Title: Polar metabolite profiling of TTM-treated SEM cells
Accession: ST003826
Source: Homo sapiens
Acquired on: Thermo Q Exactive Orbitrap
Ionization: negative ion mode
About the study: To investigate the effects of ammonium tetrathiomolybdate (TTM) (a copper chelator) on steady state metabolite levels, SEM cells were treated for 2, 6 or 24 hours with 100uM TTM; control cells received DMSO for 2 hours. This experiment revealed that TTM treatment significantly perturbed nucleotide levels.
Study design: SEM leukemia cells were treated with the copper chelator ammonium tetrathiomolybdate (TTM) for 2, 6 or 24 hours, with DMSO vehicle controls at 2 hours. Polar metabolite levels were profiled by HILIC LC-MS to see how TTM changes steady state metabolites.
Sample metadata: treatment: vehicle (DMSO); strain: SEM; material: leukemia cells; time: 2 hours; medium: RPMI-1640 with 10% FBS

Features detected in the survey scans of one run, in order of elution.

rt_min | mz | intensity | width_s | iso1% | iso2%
6.62 | 224.056 | 4.2e5 | 16 | - | -
6.62 | 122.007 | 3.8e5 | 7 | - | -
6.62 | 386.973 | 3.7e5 | 8 | - | -
6.62 | 202.072 | 3.6e5 | 6 | - | -
6.62 | 415.087 | 3.2e5 | 9 | - | -
6.62 | 285.025 | 3.0e5 | 6 | - | -
6.64 | 147.030 | 3.6e6 | 15 | - | -
6.64 | 146.046 | 3.2e6 | 10 | - | -
6.64 | 230.010 | 3.0e6 | 12 | 20 | -
6.64 | 219.050 | 2.5e6 | 16 | - | -
6.64 | 165.996 | 2.5e6 | 12 | - | -
6.64 | 247.062 | 2.2e6 | 7 | - | -
6.64 | 313.056 | 1.9e6 | 15 | - | -
6.64 | 329.051 | 1.9e6 | 14 | - | -
6.64 | 108.045 | 1.8e6 | 9 | - | -
6.64 | 241.020 | 1.7e6 | 7 | - | -
6.64 | 273.061 | 1.4e6 | 17 | - | -
6.64 | 463.089 | 1.3e6 | 7 | - | -
6.64 | 433.079 | 1.1e6 | 8 | - | -
6.64 | 395.062 | 1.1e6 | 6 | - | -
6.64 | 409.079 | 1.0e6 | 10 | - | -
6.64 | 228.051 | 9.9e5 | 14 | - | -
6.64 | 245.030 | 9.9e5 | 39 | - | -
6.64 | 143.107 | 9.7e5 | 58 | - | -
6.64 | 150.002 | 9.7e5 | 10 | - | -
6.64 | 203.056 | 7.7e5 | 13 | - | -
6.64 | 73.029 | 7.3e5 | 14 | - | -
6.64 | 83.014 | 7.3e5 | 14 | - | -
6.64 | 316.067 | 7.1e5 | 12 | - | -
6.64 | 292.010 | 7.1e5 | 7 | - | -
6.64 | 232.046 | 6.8e5 | 12 | - | -
6.64 | 243.050 | 6.7e5 | 39 | - | -
6.64 | 367.051 | 6.2e5 | 9 | - | -
6.64 | 363.074 | 6.1e5 | 12 | - | -
6.64 | 405.067 | 6.1e5 | 21 | - | -
6.64 | 537.089 | 6.0e5 | 6 | - | -
6.64 | 315.072 | 5.7e5 | 13 | - | -
6.64 | 122.024 | 5.6e5 | 22 | - | -
6.64 | 389.053 | 5.6e5 | 17 | - | -
6.64 | 127.040 | 5.6e5 | 40 | - | -
6.64 | 451.089 | 5.6e5 | 15 | - | -
6.64 | 242.066 | 5.5e5 | 42 | - | -
6.64 | 493.099 | 5.5e5 | 16 | - | -
6.64 | 390.073 | 5.3e5 | 9 | - | -
6.64 | 378.084 | 5.0e5 | 7 | - | -
6.64 | 357.046 | 5.0e5 | 23 | - | -
6.64 | 350.077 | 4.9e5 | 13 | - | -
6.64 | 387.057 | 4.7e5 | 39 | - | -
6.64 | 277.073 | 4.6e5 | 10 | - | -
6.64 | 175.061 | 4.4e5 | 14 | - | -
6.64 | 375.074 | 4.0e5 | 13 | - | -
6.64 | 378.072 | 3.5e5 | 7 | - | -
6.64 | 523.110 | 3.4e5 | 8 | - | -
6.64 | 225.040 | 3.4e5 | 9 | - | -
6.64 | 244.046 | 3.3e5 | 10 | - | -
6.64 | 227.056 | 2.9e5 | 17 | - | -
6.64 | 388.088 | 2.5e5 | 8 | - | -
6.66 | 187.024 | 2.8e6 | 20 | - | -
6.66 | 139.999 | 2.4e6 | 9 | - | -
6.66 | 291.035 | 1.4e6 | 16 | - | -
6.66 | 421.078 | 1.2e6 | 10 | - | -
6.66 | 167.004 | 1.1e6 | 8 | - | -
6.66 | 217.052 | 8.0e5 | 8 | - | -
6.66 | 183.030 | 7.1e5 | 21 | - | -
6.66 | 197.030 | 6.4e5 | 8 | - | -
6.66 | 305.068 | 6.4e5 | 12 | - | -
6.66 | 381.084 | 6.2e5 | 12 | - | -
6.66 | 439.036 | 5.7e5 | 20 | - | -
6.66 | 141.030 | 5.5e5 | 17 | - | -
6.66 | 403.088 | 5.5e5 | 49 | - | -
6.66 | 183.041 | 5.1e5 | 9 | - | -
6.66 | 112.040 | 4.4e5 | 36 | - | -
6.66 | 185.045 | 4.1e5 | 43 | - | -
6.66 | 286.056 | 3.9e5 | 45 | - | -
6.66 | 345.045 | 3.7e5 | 15 | - | -
6.66 | 345.063 | 3.7e5 | 7 | - | -
6.66 | 347.078 | 3.1e5 | 9 | - | -
6.66 | 169.050 | 3.1e5 | 9 | - | -
6.66 | 148.994 | 2.6e5 | 9 | - | -
6.66 | 123.015 | 2.6e5 | 10 | - | -
6.66 | 311.040 | 2.5e5 | 10 | - | -
6.66 | 154.996 | 2.2e5 | 13 | - | -
6.67 | 162.040 | 3.4e6 | 14 | - | -
6.67 | 289.056 | 2.4e6 | 38 | - | -
6.67 | 181.991 | 1.7e6 | 57 | - | -
6.67 | 303.072 | 1.7e6 | 14 | - | -
6.67 | 171.030 | 1.6e6 | 15 | - | -
6.67 | 289.037 | 1.5e6 | 8 | - | -
6.67 | 156.030 | 1.1e6 | 14 | - | -
6.67 | 168.030 | 1.1e6 | 16 | - | -
6.67 | 87.045 | 7.0e5 | 74 | - | -
6.67 | 124.988 | 6.8e5 | 10 | - | -
6.67 | 187.041 | 6.7e5 | 7 | - | -
6.67 | 261.025 | 5.4e5 | 16 | - | -
6.67 | 495.079 | 4.9e5 | 16 | - | -
6.67 | 154.051 | 3.9e5 | 32 | - | -
6.67 | 169.014 | 3.5e5 | 44 | - | -
6.67 | 365.089 | 3.2e5 | 12 | - | -
6.67 | 315.053 | 3.2e5 | 9 | - | -
6.67 | 151.040 | 3.2e5 | 15 | - | -
6.67 | 164.035 | 2.7e5 | 8 | - | -
6.69 | 203.019 | 2.4e6 | 14 | - | -
6.69 | 237.061 | 2.0e6 | 12 | - | -
6.69 | 172.030 | 1.1e6 | 7 | - | -
6.69 | 202.040 | 1.1e6 | 9 | - | -
6.69 | 127.003 | 1.0e6 | 46 | - | -
6.69 | 101.061 | 7.6e5 | 46 | - | -
6.69 | 102.019 | 6.4e5 | 8 | - | -
6.69 | 387.820 | 5.8e5 | 14 | - | -
6.69 | 219.014 | 4.9e5 | 16 | - | -
6.69 | 323.040 | 4.9e5 | 10 | - | -
6.69 | 245.066 | 4.8e5 | 17 | - | -
6.69 | 223.045 | 3.0e5 | 6 | - | -
6.69 | 230.066 | 3.0e5 | 12 | - | -
6.71 | 361.041 | 5.6e5 | 9 | - | -
6.71 | 432.046 | 3.5e5 | 16 | - | -
6.73 | 198.040 | 1.3e6 | 15 | - | -
6.73 | 138.002 | 7.3e5 | 58 | - | -
6.73 | 139.003 | 7.0e5 | 13 | - | -
6.73 | 355.051 | 6.2e5 | 13 | - | -
6.73 | 301.037 | 5.2e5 | 14 | - | -
6.73 | 397.062 | 4.8e5 | 8 | - | -
6.73 | 170.046 | 4.2e5 | 31 | - | -
6.73 | 95.014 | 4.2e5 | 19 | - | -
6.73 | 111.045 | 3.0e5 | 13 | - | -
6.73 | 81.046 | 2.5e5 | 15 | - | -
6.75 | 155.046 | 2.4e6 | 17 | - | -
6.75 | 249.061 | 1.6e6 | 37 | - | -
6.75 | 319.047 | 1.4e6 | 27 | - | -
6.75 | 387.037 | 5.4e5 | 8 | - | -
6.75 | 426.954 | 5.4e5 | 20 | - | -
6.75 | 158.046 | 4.4e5 | 34 | - | -
6.75 | 110.024 | 3.7e5 | 44 | - | -
6.75 | 350.061 | 3.2e5 | 10 | - | -
6.75 | 285.061 | 3.0e5 | 31 | - | -
6.75 | 181.014 | 2.7e5 | 10 | - | -
6.75 | 246.042 | 2.7e5 | 8 | - | -
6.77 | 377.053 | 3.2e6 | 12 | 13 | -
6.77 | 463.053 | 2.2e6 | 12 | 17 | -
6.77 | 419.063 | 1.6e6 | 14 | - | -
6.77 | 556.981 | 1.2e6 | 14 | 28 | -
6.77 | 433.043 | 1.1e6 | 17 | - | -
6.77 | 132.030 | 9.8e5 | 19 | - | -
6.77 | 376.056 | 8.6e5 | 9 | - | -
6.77 | 362.041 | 6.2e5 | 14 | - | -
6.77 | 462.056 | 6.1e5 | 9 | - | -
6.77 | 192.981 | 6.0e5 | 5 | - | -
6.77 | 240.051 | 5.0e5 | 49 | - | -
6.77 | 304.067 | 4.9e5 | 45 | - | -
6.77 | 418.067 | 4.9e5 | 15 | - | -
6.77 | 417.048 | 4.5e5 | 17 | - | -
6.77 | 554.983 | 4.3e5 | 7 | - | -
6.77 | 135.945 | 4.1e5 | 35 | - | -
6.77 | 381.969 | 3.7e5 | 13 | - | -
6.77 | 172.991 | 3.7e5 | 12 | - | -
6.77 | 393.067 | 3.4e5 | 34 | - | -
6.77 | 346.046 | 3.2e5 | 9 | - | -
6.77 | 369.066 | 2.4e5 | 5 | - | -
6.77 | 504.066 | 2.3e5 | 7 | - | -
6.79 | 323.025 | 2.7e6 | 10 | 13 | -
6.79 | 330.015 | 2.3e6 | 10 | - | -
6.79 | 363.037 | 2.3e6 | 17 | 15 | -
6.79 | 71.014 | 1.9e6 | 15 | - | -
6.79 | 244.014 | 1.1e6 | 10 | - | -
6.79 | 126.905 | 1.0e6 | 14 | - | -
6.79 | 72.993 | 9.7e5 | 15 | - | -
6.79 | 505.063 | 7.8e5 | 12 | - | -
6.79 | 348.062 | 6.8e5 | 14 | - | -
6.79 | 191.056 | 6.4e5 | 35 | - | -
6.79 | 163.013 | 6.0e5 | 13 | - | -
6.79 | 481.099 | 4.8e5 | 27 | - | -
6.79 | 255.050 | 3.5e5 | 29 | - | -
6.79 | 292.067 | 2.3e5 | 8 | - | -
6.81 | 276.053 | 2.4e6 | 12 | - | -
6.81 | 361.057 | 1.6e6 | 12 | - | -
6.81 | 354.067 | 1.6e6 | 9 | - | -
6.81 | 117.019 | 1.4e6 | 45 | - | -
6.81 | 347.042 | 1.0e6 | 16 | - | -
6.81 | 275.056 | 8.1e5 | 10 | - | -
6.81 | 401.053 | 5.4e5 | 14 | - | -
6.81 | 241.035 | 4.7e5 | 39 | - | -
6.81 | 127.076 | 4.5e5 | 16 | - | -
6.81 | 186.040 | 4.2e5 | 40 | - | -
6.81 | 332.042 | 4.0e5 | 20 | - | -
6.81 | 494.095 | 3.8e5 | 6 | - | -
6.81 | 392.100 | 3.7e5 | 15 | - | -
6.83 | 349.058 | 2.2e6 | 21 | - | -
6.83 | 393.095 | 8.4e5 | 7 | - | -
6.83 | 75.011 | 7.9e5 | 10 | - | -
6.83 | 213.981 | 7.4e5 | 55 | - | -
6.83 | 304.048 | 7.2e5 | 14 | - | -
6.83 | 431.063 | 5.2e5 | 21 | - | -
6.83 | 317.032 | 4.6e5 | 9 | - | -
6.83 | 134.046 | 3.9e5 | 15 | - | -
6.83 | 178.982 | 3.6e5 | 15 | - | -
6.83 | 231.031 | 3.4e5 | 15 | - | -
6.83 | 74.025 | 2.5e5 | 16 | - | -
6.83 | 280.103 | 2.4e5 | 14 | - | -
6.85 | 116.071 | 2.7e6 | 14 | - | -
6.85 | 122.085 | 2.5e6 | 13 | - | -
6.85 | 171.066 | 1.4e6 | 20 | - | -
6.85 | 144.030 | 1.1e6 | 14 | - | -
6.85 | 409.062 | 8.5e5 | 9 | - | -
6.85 | 304.035 | 7.2e5 | 19 | - | -
6.85 | 115.003 | 4.8e5 | 42 | - | -
6.85 | 197.045 | 3.6e5 | 32 | - | -
6.85 | 298.056 | 2.7e5 | 24 | - | -
6.87 | 305.032 | 3.0e6 | 21 | - | -
6.87 | 380.100 | 7.7e5 | 15 | - | -
6.87 | 302.087 | 4.1e5 | 27 | - | -
6.87 | 378.084 | 2.9e5 | 12 | - | -
6.87 | 139.051 | 2.9e5 | 20 | - | -
6.87 | 86.025 | 2.8e5 | 13 | - | -
6.87 | 157.087 | 2.7e5 | 6 | - | -
6.87 | 185.986 | 2.6e5 | 17 | - | -
6.89 | 131.035 | 2.9e6 | 14 | - | -
6.89 | 270.072 | 2.1e6 | 15 | 12 | 27
6.89 | 189.040 | 1.8e6 | 28 | - | -
6.89 | 161.045 | 1.0e6 | 20 | - | -
6.89 | 394.080 | 6.1e5 | 23 | - | -
6.89 | 335.089 | 3.3e5 | 14 | - | -
6.89 | 99.045 | 3.2e5 | 18 | - | -
6.89 | 397.098 | 3.0e5 | 27 | - | -
6.89 | 290.068 | 2.8e5 | 6 | - | -
6.89 | 172.061 | 2.0e5 | 15 | - | -
6.91 | 307.066 | 3.3e6 | 28 | 12 | -
6.91 | 87.009 | 2.6e6 | 43 | - | -
6.91 | 221.066 | 1.3e6 | 22 | - | -
6.91 | 157.123 | 1.2e6 | 119 | - | -
6.91 | 361.022 | 7.9e5 | 14 | - | -
6.91 | 240.062 | 5.4e5 | 17 | - | -
6.91 | 334.077 | 5.3e5 | 24 | - | -
6.91 | 441.088 | 5.3e5 | 18 | - | -
6.91 | 439.072 | 3.8e5 | 19 | - | -
6.91 | 275.077 | 3.3e5 | 30 | - | -
6.91 | 151.026 | 3.0e5 | 6 | - | -
6.93 | 359.062 | 3.3e6 | 32 | 15 | -
6.93 | 309.082 | 1.5e6 | 25 | 15 | -
6.93 | 124.040 | 4.6e5 | 42 | - | -
6.93 | 239.019 | 4.1e5 | 40 | - | -
6.93 | 306.035 | 3.6e5 | 16 | - | -
6.93 | 365.009 | 3.5e5 | 14 | - | -
6.93 | 274.480 | 3.2e5 | 20 | - | -
6.93 | 223.024 | 3.1e5 | 17 | - | -
6.93 | 379.104 | 3.0e5 | 6 | - | -
6.93 | 421.098 | 2.9e5 | 17 | - | -
6.93 | 130.051 | 2.8e5 | 16 | - | -
6.93 | 415.087 | 2.2e5 | 8 | - | -
6.94 | 336.074 | 1.6e6 | 17 | 22 | -
6.94 | 593.958 | 1.3e6 | 22 | 31 | -
6.94 | 313.020 | 1.0e6 | 20 | - | -
6.94 | 320.079 | 5.8e5 | 13 | - | -
6.94 | 379.977 | 5.6e5 | 47 | - | -
6.94 | 220.082 | 4.9e5 | 24 | - | -
6.94 | 350.090 | 4.7e5 | 19 | - | -
6.94 | 273.024 | 3.6e5 | 27 | - | -
6.94 | 332.062 | 3.5e5 | 35 | - | -
6.94 | 213.051 | 3.4e5 | 30 | - | -
6.94 | 248.049 | 3.3e5 | 21 | - | -
6.94 | 345.082 | 3.3e5 | 16 | - | -
6.94 | 263.076 | 3.0e5 | 17 | - | -
6.94 | 293.087 | 2.6e5 | 21 | - | -
6.94 | 160.061 | 2.4e5 | 9 | - | -
6.96 | 247.026 | 3.3e6 | 23 | - | -
6.96 | 333.027 | 3.3e6 | 5 | - | -
6.96 | 365.053 | 2.5e6 | 5 | - | -
6.96 | 364.069 | 1.7e6 | 6 | 21 | -
6.96 | 351.073 | 1.5e6 | 21 | - | -
6.96 | 437.074 | 1.3e6 | 31 | - | -
6.96 | 479.084 | 1.2e6 | 8 | - | -
6.96 | 334.046 | 1.1e6 | 6 | - | -
6.96 | 293.175 | 1.0e6 | 98 | - | -
6.96 | 812.921 | 9.1e5 | 7 | - | -
6.96 | 507.079 | 8.4e5 | 6 | - | -
6.96 | 332.030 | 8.1e5 | 16 | - | -
6.96 | 246.029 | 7.7e5 | 23 | - | -
6.96 | 343.067 | 6.7e5 | 18 | - | -
6.96 | 174.040 | 6.5e5 | 36 | - | -
6.96 | 85.029 | 6.5e5 | 25 | - | -
6.96 | 254.066 | 6.4e5 | 15 | - | -
6.96 | 393.084 | 4.9e5 | 35 | - | -
6.96 | 427.939 | 4.7e5 | 8 | - | -
6.96 | 410.960 | 4.0e5 | 7 | - | -
6.96 | 464.085 | 3.6e5 | 15 | - | -
6.96 | 308.990 | 3.2e5 | 6 | - | -
6.96 | 436.077 | 3.0e5 | 23 | - | -
6.96 | 322.980 | 3.0e5 | 25 | - | -
6.96 | 383.109 | 2.3e5 | 15 | - | -
6.96 | 288.043 | 2.3e5 | 9 | - | -
6.98 | 152.995 | 1.9e6 | 14 | - | -
6.98 | 337.058 | 1.5e6 | 16 | - | -
6.98 | 172.958 | 8.1e5 | 7 | - | -
6.98 | 306.051 | 7.1e5 | 20 | - | -
6.98 | 178.992 | 5.0e5 | 77 | - | -
6.98 | 227.067 | 4.7e5 | 23 | - | -
6.98 | 391.052 | 4.3e5 | 17 | - | -
6.98 | 296.475 | 4.2e5 | 18 | - | -
6.98 | 393.048 | 3.8e5 | 12 | - | -
6.98 | 392.063 | 3.3e5 | 12 | - | -
6.98 | 202.072 | 3.2e5 | 20 | - | -
6.98 | 232.082 | 2.9e5 | 17 | - | -
6.98 | 268.046 | 2.9e5 | 15 | - | -
6.98 | 302.051 | 2.8e5 | 21 | - | -
6.98 | 407.082 | 2.7e5 | 30 | - | -
7.00 | 377.072 | 8.8e5 | 40 | - | -
7.00 | 232.054 | 5.6e5 | 13 | - | -
7.00 | 200.056 | 5.2e5 | 37 | - | -
7.00 | 187.097 | 5.0e5 | 31 | - | -
7.00 | 318.082 | 4.4e5 | 29 | - | -
7.00 | 293.068 | 3.8e5 | 24 | - | -
7.00 | 439.035 | 3.4e5 | 18 | - | -
7.00 | 284.077 | 3.2e5 | 30 | - | -
7.00 | 401.072 | 3.1e5 | 31 | - | -
7.00 | 372.970 | 2.9e5 | 12 | - | -
7.00 | 294.993 | 2.7e5 | 9 | - | -
7.02 | 141.019 | 6.3e5 | 25 | - | -
7.02 | 237.124 | 6.1e5 | 46 | - | -
7.02 | 116.035 | 5.4e5 | 44 | - | -
7.02 | 142.051 | 4.6e5 | 21 | - | -
7.02 | 443.104 | 3.2e5 | 12 | - | -
7.02 | 151.040 | 3.1e5 | 14 | - | -
7.02 | 411.077 | 3.0e5 | 16 | - | -
7.02 | 321.046 | 2.9e5 | 18 | - | -
7.04 | 214.035 | 6.6e5 | 37 | - | -
7.04 | 226.035 | 3.6e5 | 18 | - | -
7.04 | 244.046 | 2.8e5 | 20 | - | -
7.04 | 157.014 | 2.5e5 | 14 | - | -
7.04 | 210.040 | 2.4e5 | 18 | - | -
7.06 | 120.070 | 1.6e6 | 15 | - | -
7.06 | 277.056 | 1.6e6 | 40 | - | -
7.06 | 333.082 | 1.2e6 | 40 | - | -
7.06 | 221.030 | 1.0e6 | 22 | - | -
7.06 | 350.079 | 4.5e5 | 21 | - | -
7.06 | 248.077 | 4.1e5 | 34 | - | -
7.06 | 330.083 | 3.4e5 | 32 | - | -
7.06 | 475.002 | 2.9e5 | 14 | - | -
7.06 | 143.071 | 2.5e5 | 20 | - | -
7.06 | 148.994 | 2.1e5 | 23 | - | -
7.08 | 307.047 | 3.2e6 | 18 | 11 | -
7.08 | 215.019 | 3.0e6 | 15 | 12 | -
7.08 | 331.067 | 2.6e6 | 17 | 14 | -
7.08 | 175.024 | 1.6e6 | 22 | - | -
7.08 | 363.056 | 1.1e6 | 25 | - | -
7.08 | 363.093 | 1.0e6 | 22 | - | -
7.08 | 445.098 | 9.1e5 | 15 | - | -
7.08 | 139.040 | 6.9e5 | 29 | - | -
7.08 | 243.014 | 6.4e5 | 13 | - | -
7.08 | 264.072 | 5.6e5 | 38 | - | -
7.08 | 343.030 | 5.5e5 | 12 | - | -
7.08 | 253.035 | 4.8e5 | 18 | - | -
7.08 | 303.035 | 4.3e5 | 20 | - | -
7.08 | 272.041 | 4.0e5 | 21 | - | -
7.08 | 458.901 | 3.9e5 | 30 | - | -
7.08 | 453.088 | 3.8e5 | 27 | - | -
7.08 | 211.024 | 3.5e5 | 44 | - | -
7.08 | 433.098 | 3.3e5 | 32 | - | -
7.08 | 405.084 | 3.3e5 | 17 | - | -
7.08 | 196.025 | 3.0e5 | 44 | - | -
7.08 | 315.035 | 2.9e5 | 20 | - | -
7.08 | 153.030 | 2.9e5 | 24 | - | -
7.08 | 402.104 | 2.6e5 | 8 | - | -
7.08 | 178.043 | 2.5e5 | 17 | - | -
7.08 | 238.065 | 2.4e5 | 10 | - | -
7.08 | 341.051 | 2.3e5 | 20 | - | -
7.08 | 169.050 | 2.0e5 | 14 | - | -
7.10 | 235.045 | 2.5e6 | 38 | 10 | -
7.10 | 396.970 | 1.5e6 | 21 | - | -
7.10 | 220.046 | 1.1e6 | 16 | - | -
7.10 | 113.024 | 8.1e5 | 13 | - | -
7.10 | 257.030 | 7.5e5 | 16 | - | -
7.10 | 153.019 | 6.6e5 | 36 | - | -
7.10 | 391.088 | 5.3e5 | 42 | - | -
7.10 | 246.061 | 5.2e5 | 47 | - | -
7.10 | 230.066 | 4.4e5 | 23 | - | -
7.10 | 346.078 | 4.4e5 | 32 | - | -
7.10 | 109.040 | 4.1e5 | 42 | - | -
7.10 | 126.019 | 3.5e5 | 44 | - | -
7.10 | 266.059 | 2.8e5 | 7 | - | -
7.10 | 302.059 | 2.7e5 | 7 | - | -
7.10 | 283.045 | 2.7e5 | 21 | - | -
7.10 | 218.067 | 2.5e5 | 10 | - | -
7.10 | 95.014 | 2.3e5 | 13 | - | -
7.12 | 289.028 | 3.5e6 | 16 | 20 | -
7.12 | 213.040 | 3.3e6 | 10 | 14 | -
7.12 | 247.045 | 3.2e6 | 39 | - | -
7.12 | 349.077 | 2.3e6 | 22 | - | -
7.12 | 287.040 | 1.7e6 | 20 | - | -
7.12 | 229.035 | 1.6e6 | 16 | - | -
7.12 | 242.028 | 1.4e6 | 18 | - | -
7.12 | 299.040 | 1.0e6 | 23 | - | -
7.12 | 143.035 | 8.6e5 | 27 | - | -
7.12 | 222.061 | 7.3e5 | 12 | - | -
7.12 | 137.024 | 6.2e5 | 35 | - | -
7.12 | 375.056 | 6.2e5 | 16 | - | -
7.12 | 286.919 | 5.7e5 | 31 | - | -
7.12 | 165.019 | 5.5e5 | 38 | - | -
7.12 | 300.072 | 5.4e5 | 37 | - | -
7.12 | 225.040 | 4.9e5 | 27 | - | -
7.12 | 216.051 | 4.6e5 | 29 | - | -
7.12 | 270.061 | 4.5e5 | 44 | - | -
